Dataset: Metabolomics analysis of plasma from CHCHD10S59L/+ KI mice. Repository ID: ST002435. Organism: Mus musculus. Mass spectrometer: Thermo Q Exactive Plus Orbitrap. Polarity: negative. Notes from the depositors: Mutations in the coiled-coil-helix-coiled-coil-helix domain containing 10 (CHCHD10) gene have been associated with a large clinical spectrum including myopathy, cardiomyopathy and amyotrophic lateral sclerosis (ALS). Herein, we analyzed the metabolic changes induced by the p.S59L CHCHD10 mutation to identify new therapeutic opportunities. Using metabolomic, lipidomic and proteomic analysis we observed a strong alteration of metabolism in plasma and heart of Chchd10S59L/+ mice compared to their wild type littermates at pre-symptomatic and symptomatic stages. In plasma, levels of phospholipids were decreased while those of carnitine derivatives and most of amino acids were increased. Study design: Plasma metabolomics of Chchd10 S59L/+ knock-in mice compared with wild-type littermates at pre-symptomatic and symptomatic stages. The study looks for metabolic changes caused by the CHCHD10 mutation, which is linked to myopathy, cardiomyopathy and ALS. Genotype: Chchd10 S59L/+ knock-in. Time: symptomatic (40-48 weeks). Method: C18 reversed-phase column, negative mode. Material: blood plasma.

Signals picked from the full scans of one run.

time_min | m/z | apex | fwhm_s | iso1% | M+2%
14.15 | 403.159 | 1.4e6 | 2 | 32 | -
14.15 | 507.196 | 1.1e6 | 2 | 25 | -
14.17 | 401.291 | 1.1e6 | 3 | 30 | -
14.17 | 117.918 | 1.4e6 | 2 | - | -
14.18 | 279.233 | 3.5e7 | 3 | 18 | 2
14.18 | 347.221 | 6.5e6 | 3 | - | -
14.18 | 409.191 | 2.0e6 | 5 | - | -
14.18 | 379.159 | 7.0e6 | 3 | 25 | 3
14.18 | 89.023 | 9.5e5 | 21 | - | -
14.18 | 649.444 | 1.2e6 | 3 | 34 | 12
14.18 | 551.184 | 9.5e5 | 4 | 32 | -
14.19 | 415.208 | 4.7e6 | 3 | 23 | -
14.19 | 483.196 | 1.9e6 | 4 | 25 | -
14.19 | 348.224 | 1.5e6 | 3 | 13 | -
14.19 | 477.179 | 1.1e6 | 5 | - | -
14.24 | 117.918 | 1.5e6 | 4 | - | -
14.26 | 491.323 | 2.8e6 | 3 | 25 | 5
14.28 | 446.907 | 1.2e6 | 11 | - | -
14.29 | 117.918 | 1.7e6 | 3 | - | -
14.30 | 514.894 | 9.5e5 | 10 | - | -
14.33 | 117.918 | 1.7e6 | 5 | - | -
14.34 | 329.249 | 3.5e6 | 2 | 25 | 4
14.38 | 636.351 | 3.8e6 | 6 | 31 | 7
14.38 | 704.338 | 1.5e6 | 5 | 37 | -
14.39 | 568.363 | 2.3e7 | 11 | 30 | 6
14.39 | 117.918 | 1.5e6 | 2 | - | -
14.40 | 223.181 | 1.0e6 | 10 | - | -
14.42 | 355.159 | 5.6e6 | 3 | 22 | 2
14.42 | 385.192 | 1.3e6 | 4 | 24 | 3
14.43 | 255.233 | 5.1e6 | 3 | 15 | 1
14.43 | 323.221 | 2.5e6 | 3 | 20 | -
14.43 | 459.196 | 1.2e6 | 3 | 19 | 6
14.43 | 391.209 | 2.1e6 | 3 | 18 | 3
14.43 | 453.179 | 9.8e5 | 4 | 22 | -
14.43 | 305.249 | 2.3e6 | 4 | 23 | -
14.45 | 399.255 | 2.1e6 | 3 | 34 | 5
14.45 | 117.918 | 1.3e6 | 2 | - | -
14.47 | 329.249 | 4.0e6 | 2 | 24 | 3
14.47 | 375.255 | 2.8e6 | 2 | 24 | 3
14.50 | 117.918 | 1.7e6 | 3 | - | -
